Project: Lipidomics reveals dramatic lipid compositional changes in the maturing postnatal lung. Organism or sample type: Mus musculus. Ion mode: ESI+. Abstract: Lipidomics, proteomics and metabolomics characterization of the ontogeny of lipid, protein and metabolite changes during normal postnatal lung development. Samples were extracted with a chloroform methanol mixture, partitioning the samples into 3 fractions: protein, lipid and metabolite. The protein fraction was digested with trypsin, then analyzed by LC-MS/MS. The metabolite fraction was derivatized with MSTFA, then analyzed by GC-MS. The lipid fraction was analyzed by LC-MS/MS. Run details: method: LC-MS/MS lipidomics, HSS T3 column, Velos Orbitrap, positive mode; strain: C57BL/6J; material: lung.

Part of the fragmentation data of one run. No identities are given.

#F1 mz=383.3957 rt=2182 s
147.1602:11 161.1202:10 163.1995:14 165.1542:11 175.1653:14 189.1484:11 193.2121:8 203.1472:13 225.2056:8 239.1586:19 243.2862:23 248.2656:9 257.2552:20 261.3238:10 271.0612:8 273.2467:30 281.3221:9 285.3011:24 301.3696:9 309.2953:14 313.3669:10 323.2402:12 325.3315:11 327.1960:8 355.3533:9 365.3999:100 366.2851:25 367.4538:16

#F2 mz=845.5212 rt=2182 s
95.0851:2 120.9653:2 124.9988:2 163.1102:2 184.0718:100 185.0753:13 219.1732:6 264.2653:4 361.2728:3 363.2880:2 385.2699:2 387.2847:4 599.4749:3 662.4773:8 673.5123:6 691.5218:4 845.5234:21

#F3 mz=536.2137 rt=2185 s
95.0851:3 149.0437:62 167.0539:20 184.0710:5 221.0821:9 223.0621:9 225.0402:10 237.0768:2 239.0935:7 252.2663:9 264.2663:35 281.0489:57 282.2764:5 299.0595:100 326.9632:4 341.0156:6 344.9741:38 359.0250:14 415.0334:15

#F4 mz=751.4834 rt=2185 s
155.0090:3 184.0718:100 185.0754:13 187.1461:3 201.1619:3 243.2091:3 257.2259:2 267.2086:14 285.2191:14 313.2711:29 341.2451:3 359.2551:22

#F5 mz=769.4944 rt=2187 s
104.1065:6 161.1324:4 173.1328:6 177.9894:4 184.0717:100 185.0758:11 201.1618:7 219.1289:4 229.7812:4 243.2093:6 257.2260:5 261.9282:5 267.2086:35 285.2191:37 303.2277:5 305.9776:23 313.2714:57 341.2447:10 359.2553:74 434.2333:4 451.3192:5 590.8931:4 665.5637:4 672.2813:6

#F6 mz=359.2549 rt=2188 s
91.0537:17 93.0693:22 95.0850:21 97.0642:6 105.0692:17 107.0848:16 109.1004:10 117.0690:17 119.0847:24 121.1003:18 129.0538:23 129.0690:6 131.0846:24 133.1002:16 135.1158:9 145.1000:16 147.1156:10 157.1002:6 159.1155:15 161.1313:7 173.1313:8 175.1468:6 185.1309:7 187.1463:6 201.1622:14 267.2088:16 285.2193:11 359.2599:100

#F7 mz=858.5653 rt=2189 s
184.0171:3 597.5455:2 598.5538:5 671.5354:10 672.5310:14 673.5388:100 674.6154:2 760.6255:3 771.4626:3 840.6296:3

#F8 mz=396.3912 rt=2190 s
95.1200:11 123.1355:29 124.9875:8 130.1202:16 151.1407:9 185.1314:10 191.2135:18 228.0681:9 239.0558:18 240.2557:12 269.0753:11 281.2972:13 284.0599:22 312.7736:13 324.8708:12 333.2995:26 336.2322:17 337.3305:31 338.2152:9 352.3341:13 360.3441:32 364.3471:10 367.4059:9 368.4452:41 369.3217:14 378.2545:100 379.3617:56 380.2189:25

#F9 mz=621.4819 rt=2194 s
159.0845:2 184.1226:5 213.1286:4 215.1530:6 223.1060:2 239.1236:2 241.1285:8 243.1537:3 271.0983:16 279.1590:8 295.3223:3 311.2535:8 335.1255:24 349.1998:2 351.1616:3 367.3316:3 377.1325:4 385.3011:3 433.1543:14 453.1635:7 509.1948:39 510.1176:4 562.3911:4 565.2592:100 566.2407:10 603.4321:8 604.4603:6

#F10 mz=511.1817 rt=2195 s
95.0846:4 109.1007:4 184.0721:3 237.0772:84 238.0778:100 239.0738:93 240.0749:52 314.0924:3

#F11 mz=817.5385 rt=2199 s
120.9652:7 163.1104:24 184.0718:26 185.0756:3 195.0010:3 219.1725:100 313.2719:2 339.2868:10 359.2551:4 381.2369:6 385.2718:2 407.2527:2 459.2447:6 479.2126:7 481.2291:5

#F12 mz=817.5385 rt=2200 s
184.0104:4 219.1284:8 381.1642:2 457.3217:2 459.2341:14 479.2083:21 481.2477:8 505.1932:8 576.2500:74 630.7739:2 632.2618:100 632.9802:3 688.3024:20 799.5778:7

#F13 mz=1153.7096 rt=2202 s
265.1742:10 292.0159:10 520.5827:12 521.5519:13 522.6211:10 538.8352:12 584.4779:12 684.4962:17 698.6835:10 812.0028:11 827.4897:13 844.6223:21 845.7235:29 846.6885:100 861.4467:14 878.0520:11 989.7760:25 1000.5688:15 1044.5186:16 1068.4098:25 1083.8375:16 1094.4095:11 1095.7688:11 1096.9180:17 1117.3188:16 1122.7435:22 1135.7869:53 1136.6531:12

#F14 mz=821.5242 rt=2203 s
184.0845:7 295.2326:5 313.3006:5 337.2587:100 361.3741:5 363.2990:5 369.3387:6 386.1549:17 387.3356:81 467.3538:3 484.2769:3 485.3405:7 496.3311:12 575.6117:4 579.0168:3 604.2953:39 636.4866:10 637.8762:3 649.4698:38 667.6270:9 723.7157:14 729.4868:9 761.4786:6 762.5597:21 763.5874:14 765.4558:3 803.5444:68 804.5277:9

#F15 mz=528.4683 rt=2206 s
151.1004:11 253.0904:11 264.2056:8 269.2238:8 294.3322:8 319.0935:8 353.2485:21 359.3925:8 370.3023:9 381.2210:12 385.4148:24 387.3723:43 398.7903:10 423.2724:11 427.3255:10 437.4099:13 447.5126:8 452.7388:11 459.4825:12 465.3947:30 466.0296:8 469.2726:9 470.4408:64 482.4297:12 483.4170:29 484.3080:9 510.4760:50 511.4069:100

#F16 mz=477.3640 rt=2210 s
100.1304:8 155.0194:38 165.1200:12 191.0341:8 195.1057:13 237.2215:8 323.3206:18 341.3098:24 350.0499:8 375.2124:11 380.2322:9 383.3068:16 389.2959:23 396.3252:16 400.0003:8 403.2625:23 406.4027:7 414.3546:19 416.4279:10 419.2422:31 431.4825:9 432.3098:10 441.1633:14 442.6601:25 445.2820:8 449.3372:8 459.3725:100 460.1911:26

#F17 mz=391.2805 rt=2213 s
113.0626:39 148.9833:97 167.0062:27 247.2620:2 261.0675:18 279.1167:100 331.2548:2 333.3223:3 373.3259:10 374.3469:3

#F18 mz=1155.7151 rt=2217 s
352.0787:9 407.2618:8 414.1544:9 431.1884:14 448.1915:12 498.4240:8 503.7775:8 521.6017:34 522.5175:12 535.1791:7 620.7006:8 684.7627:8 694.6927:11 807.3429:10 845.8300:8 847.0504:9 848.7715:36 852.3553:9 867.3696:17 879.5953:12 935.6128:9 975.6392:20 1015.4301:10 1070.3024:8 1082.7687:14 1104.6981:8 1120.2266:15 1137.5382:100

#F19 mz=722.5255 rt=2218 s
184.0102:24 450.3805:3 468.3169:35 478.3150:12 496.3085:100 497.3539:2 663.4169:4 704.5051:6

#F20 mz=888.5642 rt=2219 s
181.1465:4 184.0717:81 185.0761:9 198.9720:14 228.1324:4 265.1406:5 274.2589:5 283.8358:5 291.3317:4 365.9474:4 381.7434:4 416.6918:4 485.1911:9 487.2157:67 505.2265:24 509.1996:100 511.2061:8 527.2100:26 652.7839:5 661.7646:4 669.7194:5 698.8608:5 801.5372:7

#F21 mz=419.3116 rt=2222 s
71.0677:12 85.0934:23 99.1099:3 127.0991:67 141.0996:13 148.9933:9 261.1347:16 275.0410:100 279.1579:3 288.2461:2 289.1443:19 293.2036:31 307.2648:4 401.4138:3

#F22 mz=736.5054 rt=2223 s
183.9660:100 185.0066:28 186.0866:5 237.1481:3 313.0717:3 364.3131:5 422.2754:4 431.2879:2 450.2532:3 451.2960:3 460.2940:3 466.3277:7 478.3388:3 480.3922:2 490.1941:3 497.4551:2 510.2339:4 551.6151:6 564.5404:6 566.5017:3 595.6215:7 605.6709:3 656.5078:2 667.3628:2 676.4493:3 704.4011:4 718.5327:38 719.5399:6

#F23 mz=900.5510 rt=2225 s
124.9364:2 142.9470:3 184.0717:23 283.9132:2 286.9873:12 485.1996:30 509.1989:12 572.2194:7 813.4354:100

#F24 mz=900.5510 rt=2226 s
286.9067:16 572.1975:16 715.5938:10 739.5983:3 813.4480:100 814.4843:34 815.5905:4 816.6398:2 840.4874:4 882.6101:7 883.7422:4

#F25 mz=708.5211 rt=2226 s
124.9987:3 184.0718:100 185.0753:23 186.0762:12

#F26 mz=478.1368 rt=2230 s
151.1413:2 268.0889:3 293.0563:5 295.3254:4 319.3968:3 365.3876:2 381.1353:2 391.3875:2 401.2151:2 405.4149:4 419.2801:14 420.2949:8 421.0808:8 424.7714:3 430.1417:16 434.2509:14 435.3048:2 437.2466:3 447.2623:6 460.3319:2 461.8217:100 463.0748:4 468.1076:7

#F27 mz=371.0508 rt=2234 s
129.0348:5 147.0594:6 161.0705:2 194.9889:25 203.1156:2 237.1154:4 241.0692:6 259.1155:19 268.9035:5 286.9556:3 295.0061:11 311.0502:13 328.9862:100 329.8948:4 352.4006:2 353.1198:22 354.1448:3 355.1309:12

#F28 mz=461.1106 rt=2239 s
155.0884:13 179.1374:14 181.1076:5 199.0745:8 243.1069:6 249.2401:7 253.1444:5 255.1505:5 267.3182:9 289.1652:10 303.0480:17 307.1504:17 321.2179:5 348.2251:5 357.1084:14 358.2533:9 373.4007:6 387.2203:14 389.7748:5 401.3636:6 403.2706:26 415.2843:9 425.3292:6 429.1053:100 431.4462:5 442.3373:11 443.3032:73 444.4119:10

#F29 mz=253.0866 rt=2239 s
98.1276:2 138.1010:24 138.9957:2 151.1958:4 152.1706:2 169.0745:3 178.1382:18 193.1290:6 195.1387:8 196.1449:67 207.2010:2 211.0155:21 217.2493:7 221.2831:2 235.1846:100 236.2564:34

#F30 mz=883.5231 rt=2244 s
503.2018:2 623.5035:56 624.5011:3 641.5588:3 697.5807:9 698.5476:100 699.5857:3 785.6976:4 865.5975:6

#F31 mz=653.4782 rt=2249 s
124.9990:6 184.0719:100 185.0755:39 186.0761:37 187.0798:6

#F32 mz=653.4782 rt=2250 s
184.0396:100 185.0162:52 186.0146:42 187.0709:6 447.0481:4 595.4249:3 597.3571:8 598.3480:2 635.5426:5

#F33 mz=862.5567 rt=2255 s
184.0055:11 207.9809:4 509.0772:4 519.3981:4 520.5244:39 538.6007:8 568.3602:15 613.4183:3 651.6118:2 660.3831:3 672.6060:7 677.5898:29 679.4764:8 682.4160:2 685.5415:3 696.5952:4 764.5538:5 775.5541:11 780.4547:2 789.4135:4 802.5326:4 803.5326:37 804.7572:5 816.5267:2 826.5186:9 832.3031:3 844.5481:100 845.5874:8

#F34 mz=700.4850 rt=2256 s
184.0086:100 184.9855:3 520.5705:20 538.4860:6 641.4285:6 665.5858:2 682.5299:61 683.5012:4 684.6296:2

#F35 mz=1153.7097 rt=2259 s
502.5185:6 517.4364:4 520.5263:29 521.7023:7 538.6154:8 606.5284:3 629.3835:3 682.6399:49 683.6295:15 684.6526:8 700.5940:10 823.0298:3 837.4125:3 841.5358:2 844.7234:62 845.7058:15 846.7708:11 848.6576:2 862.9198:17 949.4382:6 1093.3011:6 1117.5847:5 1122.0063:2 1135.6519:100 1137.2601:4

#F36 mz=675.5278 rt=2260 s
184.0719:100 185.0755:27 186.0761:12

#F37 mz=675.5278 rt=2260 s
184.0097:100 185.0013:32 186.0226:15 616.5059:5 657.5096:18

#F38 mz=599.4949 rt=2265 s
132.9927:7 135.1130:4 149.0905:4 161.0785:10 163.0502:6 175.0895:6 177.1092:7 189.0524:7 191.1843:4 201.1742:4 203.2068:4 245.1359:6 263.2030:32 269.2246:5 301.2346:5 311.2249:18 312.1936:28 313.2468:87 314.2475:100 315.2368:64 319.2528:44 335.2971:5 337.2976:4 368.3429:4 476.1974:5 525.5007:16 581.4144:14 582.2853:5

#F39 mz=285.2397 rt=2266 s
192.9703:4 211.1555:8 217.2126:4 225.1499:5 229.1790:3 235.1995:10 253.1958:100 254.1052:4 267.0901:24 268.1668:2 271.1979:7

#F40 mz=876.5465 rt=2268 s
286.9627:4 518.5583:3 548.2192:5 572.3068:6 577.5765:6 596.3649:4 603.6292:7 613.4313:4 637.5692:4 648.1467:3 672.5183:4 690.5634:4 691.6836:33 692.6219:3 698.5078:4 720.8788:4 735.5818:9 789.5078:100 790.4663:23 791.5482:3 803.2579:5 816.5782:3 817.5240:8 832.5520:3 850.5424:3 858.6609:28 859.7654:7 860.6276:3

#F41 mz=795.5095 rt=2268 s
104.1067:2 124.9990:3 184.0718:100 185.0755:12 269.2243:3 293.2238:6 305.9787:6 311.2342:9 313.2715:22 367.2594:3 385.2710:16 434.2306:2 795.5049:2

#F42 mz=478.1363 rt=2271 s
415.3265:2 419.0946:4 429.0638:8 432.3854:3 433.2731:17 446.2607:3 460.9242:100 462.4847:2

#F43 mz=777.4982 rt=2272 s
124.9990:3 184.0717:100 185.0755:13 269.2242:3 293.2248:6 311.2340:10 313.2711:18 385.2704:13 777.4958:2

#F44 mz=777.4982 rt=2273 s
183.9962:30 185.0502:7 269.2697:5 293.1611:11 311.2216:20 313.1746:34 325.1350:2 339.2318:7 359.2632:7 367.3372:4 385.2245:100 386.2679:4 387.2260:2 393.2130:2 449.2364:8 465.3199:3 503.1426:2 549.4473:3 623.5659:5 650.5848:15 653.6400:2 688.4569:3 695.5956:10 717.3557:2 718.4260:5 719.5186:5 759.5095:87 760.4946:7

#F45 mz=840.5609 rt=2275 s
184.0040:18 293.1709:2 313.2615:9 385.2457:53 437.2434:12 438.1718:8 487.1878:3 509.3300:4 510.3292:9 623.5854:10 655.5902:100 669.4901:3 699.6471:3 742.8113:2 759.5149:7 766.5183:4 777.5541:8 781.6093:3 795.5504:5 804.4486:2 822.5588:14 823.6779:2

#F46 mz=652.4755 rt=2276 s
124.9989:3 184.0717:100 185.0753:29 186.0760:15

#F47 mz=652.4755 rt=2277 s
183.9977:100 184.9700:29 185.9880:18 589.5305:4

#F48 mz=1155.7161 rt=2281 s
504.5567:28 521.6155:25 522.5399:35 524.6893:18 651.7562:17 672.4548:22 762.3564:18 784.5673:30 813.8850:23 816.1444:34 845.5917:91 846.5756:78 847.6475:29 848.5795:42 849.3126:17 911.0703:32 954.6671:17 973.8915:19 991.0022:31 993.5690:18 1005.3315:26 1038.3223:26 1082.5822:60 1083.3346:21 1113.4956:16 1125.4686:54 1137.4268:100 1138.3080:51

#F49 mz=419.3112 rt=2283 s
71.0742:7 85.1170:15 113.1126:7 127.0757:52 141.0176:8 148.9406:9 238.0409:3 261.1170:19 275.0379:100 289.0972:17 293.1219:18 307.1878:3 401.2852:3

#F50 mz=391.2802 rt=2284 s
113.0757:31 148.9625:100 166.9626:19 261.0287:21 277.9126:2 279.1165:93 280.1330:2 317.2477:3 373.3727:6 374.2974:2

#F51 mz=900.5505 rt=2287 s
352.2592:8 515.2759:6 529.4254:7 563.4598:8 572.2571:14 573.9196:7 578.5621:6 601.3727:13 623.5308:7 631.6039:7 649.4390:10 685.6912:9 706.6406:7 715.6292:42 760.4795:10 813.4916:100 814.5388:27 815.8793:8 825.5905:8 826.7433:7 827.3688:8 840.5226:54 841.5681:24 846.5717:7 854.4651:9 864.9292:10 882.6854:36 883.7577:38
